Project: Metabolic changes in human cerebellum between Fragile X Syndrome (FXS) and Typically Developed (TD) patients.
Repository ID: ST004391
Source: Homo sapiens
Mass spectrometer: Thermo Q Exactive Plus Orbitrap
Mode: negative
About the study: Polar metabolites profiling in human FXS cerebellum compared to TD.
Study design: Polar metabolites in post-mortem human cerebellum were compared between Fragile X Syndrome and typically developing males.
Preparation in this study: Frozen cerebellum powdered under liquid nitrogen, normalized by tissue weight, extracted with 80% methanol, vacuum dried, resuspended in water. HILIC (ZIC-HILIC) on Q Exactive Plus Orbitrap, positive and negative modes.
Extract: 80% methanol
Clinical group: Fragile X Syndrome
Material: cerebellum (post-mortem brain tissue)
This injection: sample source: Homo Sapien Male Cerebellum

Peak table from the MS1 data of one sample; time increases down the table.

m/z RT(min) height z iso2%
162.040 6.81 2.6e4 - -
147.029 6.81 2.6e4 - -
119.034 6.81 2.5e4 - -
269.024 6.81 2.4e4 - -
142.998 6.81 2.3e4 - -
145.061 6.83 2.1e5 - -
84.008 6.83 2.1e5 - -
195.905 6.83 1.1e5 - -
227.103 6.83 1.0e5 1 -
280.102 6.83 2.7e4 - -
213.149 6.83 2.7e4 - -
201.124 6.83 2.6e4 - -
242.041 6.84 3.8e4 - -
187.108 6.86 1.5e5 - -
279.992 6.86 6.5e4 - -
204.087 6.86 4.0e4 - -
319.024 6.86 3.6e4 1 -
273.077 6.86 3.2e4 - -
345.040 6.86 2.9e4 - -
202.048 6.88 2.1e5 1 -
391.155 6.88 7.5e4 1 -
383.123 6.88 6.5e4 1 -
218.022 6.88 6.5e4 - -
253.997 6.88 6.3e4 - -
217.991 6.88 5.6e4 - -
255.110 6.88 5.2e4 - -
297.977 6.88 4.1e4 1 -
233.984 6.88 3.9e4 - -
265.044 6.88 3.8e4 1 -
192.911 6.88 3.5e4 - -
319.985 6.88 3.4e4 - -
258.015 6.88 3.0e4 - -
163.039 6.88 3.0e4 - -
249.981 6.88 2.8e4 - -
255.992 6.88 2.7e4 - -
101.034 6.88 2.7e4 - -
107.049 6.88 2.7e4 - -
248.992 6.88 2.5e4 - -
332.136 6.88 2.3e4 - -
359.056 6.90 8.8e4 1 -
297.987 6.90 5.3e4 - -
214.056 6.90 3.6e4 - -
97.028 6.90 3.6e4 - -
251.986 6.90 3.2e4 - -
276.983 6.90 3.0e4 - -
96.976 6.90 2.9e4 - -
417.061 6.90 2.8e4 1 -
147.028 6.90 2.4e4 - -
404.105 6.90 2.4e4 - -
308.013 6.90 2.3e4 - -
405.105 6.90 2.3e4 - -
187.061 6.90 2.3e4 - -
301.077 6.90 2.3e4 - -
281.112 6.91 2.7e4 - -
116.079 6.93 4.0e4 - -
217.102 6.93 3.6e4 - -
173.042 6.93 3.3e4 - -
177.040 6.93 3.1e4 - -
155.070 6.93 2.7e4 - -
316.024 6.93 9.4e4 1 -
133.991 6.95 2.1e5 - -
120.065 6.95 1.2e5 - -
274.998 6.95 9.0e4 - -
158.892 6.95 6.1e4 - -
163.061 6.95 3.9e4 - -
285.073 6.95 2.9e4 - -
139.006 6.95 2.8e4 - -
110.024 6.95 2.6e4 - -
111.044 6.95 2.4e4 - -
131.045 6.95 2.3e4 - -
118.926 6.98 1.4e5 - -
115.039 6.98 1.3e5 - -
237.088 6.98 6.5e4 1 -
255.019 6.98 3.6e4 - -
196.903 6.98 3.2e4 - -
152.071 6.98 2.6e4 - -
137.035 6.98 2.4e4 - -
176.075 6.98 2.4e4 - -
283.069 6.98 2.0e5 1 -
170.996 7.00 1.8e5 - -
242.873 7.00 7.1e4 - -
206.046 7.00 5.2e4 - -
228.099 7.00 4.5e4 - -
122.966 7.00 3.2e4 - -
200.895 7.00 3.0e4 - -
190.858 7.00 2.5e4 - -
147.029 7.00 2.4e4 - -
91.021 7.03 2.1e5 - -
150.066 7.03 3.4e4 - -
136.918 7.03 3.2e4 - -
91.029 7.05 4.8e4 - -
167.012 7.05 4.0e4 - -
92.024 7.05 3.8e4 - -
94.029 7.05 2.6e4 - -
172.105 7.05 2.6e4 - -
213.143 7.05 2.3e4 - -
332.147 7.05 2.3e4 - -
134.922 7.07 7.0e4 - -
87.044 7.10 1.3e5 - -
114.018 7.10 5.4e4 - -
338.019 7.10 4.7e4 - -
116.922 7.10 2.7e4 - -
272.063 7.10 2.9e4 - -
129.055 7.12 1.3e5 - -
92.928 7.12 1.2e5 - -
91.029 7.12 3.3e4 - -
205.082 7.15 2.0e5 - -
101.023 7.15 1.6e5 - -
356.120 7.15 7.9e4 - -
276.139 7.15 4.0e4 1 -
442.268 7.15 2.2e4 - -
222.098 7.17 1.6e5 1 -
141.016 7.17 2.3e4 - -
355.898 7.17 2.3e4 - -
220.007 7.20 1.9e5 1 -
234.955 7.20 1.5e5 - -
101.060 7.20 1.4e5 - -
327.057 7.20 1.0e5 1 -
217.952 7.20 8.7e4 - -
172.954 7.20 5.9e4 - -
293.049 7.20 5.6e4 - -
236.005 7.20 5.3e4 - -
206.030 7.20 4.7e4 - -
243.955 7.20 4.3e4 - -
290.088 7.20 4.1e4 - -
145.086 7.20 3.6e4 - -
302.136 7.20 2.9e4 - -
83.013 7.20 2.9e4 - -
157.011 7.20 2.3e4 - -
101.023 7.22 1.8e5 - -
315.094 7.22 9.7e4 1 -
323.079 7.22 3.8e4 1 -
147.029 7.22 3.2e4 - -
279.066 7.22 2.5e4 - -
352.899 7.22 2.3e4 - -
358.898 7.22 3.5e4 - -
246.110 7.24 1.7e5 1 -
303.058 7.24 1.1e5 - -
171.077 7.24 8.1e4 - -
399.021 7.24 5.2e4 1 37
287.052 7.24 4.9e4 - -
143.034 7.24 3.8e4 - -
116.932 7.24 3.0e4 - -
356.897 7.24 2.2e4 - -
272.173 7.27 2.2e5 - -
278.982 7.27 2.0e5 1 -
160.024 7.27 1.2e5 - -
113.023 7.27 6.5e4 - -
164.115 7.27 4.3e4 - -
282.121 7.27 2.8e4 - -
74.992 7.27 2.5e4 - -
306.939 7.27 2.4e4 - -
242.052 7.29 2.2e5 - -
166.012 7.29 1.7e5 - -
242.115 7.29 9.2e4 - -
241.094 7.29 7.4e4 1 -
429.031 7.29 4.6e4 1 41
147.029 7.29 3.5e4 - -
153.016 7.29 2.7e4 - -
100.932 7.29 2.3e4 - -
251.999 7.29 2.2e4 - -
335.050 7.30 1.9e5 1 -
267.946 7.30 5.3e4 - -
182.031 7.32 7.6e4 - -
189.002 7.32 6.6e4 - -
230.016 7.32 4.9e4 - -
264.952 7.32 3.8e4 - -
136.918 7.32 3.0e4 - -
273.177 7.32 3.0e4 - -
168.017 7.32 2.9e4 - -
110.024 7.32 2.7e4 - -
152.995 7.32 2.6e4 - -
84.008 7.34 1.8e5 - -
468.115 7.34 3.1e4 1 33
82.953 7.34 2.5e4 - -
425.037 7.34 2.3e4 - -
144.029 7.37 1.9e5 - -
211.001 7.37 1.0e5 - -
102.055 7.37 9.7e4 - -
213.149 7.37 2.5e4 - -
116.931 7.37 2.4e4 - -
80.915 7.39 2.0e5 - -
245.170 7.39 5.4e4 - -
258.982 7.39 4.7e4 - -
308.956 7.39 2.7e4 - -
158.045 7.39 2.7e4 - -
172.142 7.39 2.5e4 - -
260.980 7.39 4.4e4 - -
267.025 7.39 2.3e4 - -
202.083 7.41 1.4e5 - -
140.918 7.41 9.3e4 - -
344.969 7.41 8.0e4 1 -
149.044 7.41 5.9e4 - -
202.942 7.41 2.3e4 - -
270.946 7.42 1.0e5 - -
107.035 7.44 1.4e5 - -
272.944 7.44 1.1e5 - -
132.056 7.44 9.9e4 - -
193.942 7.44 4.0e4 - -
91.029 7.44 3.8e4 - -
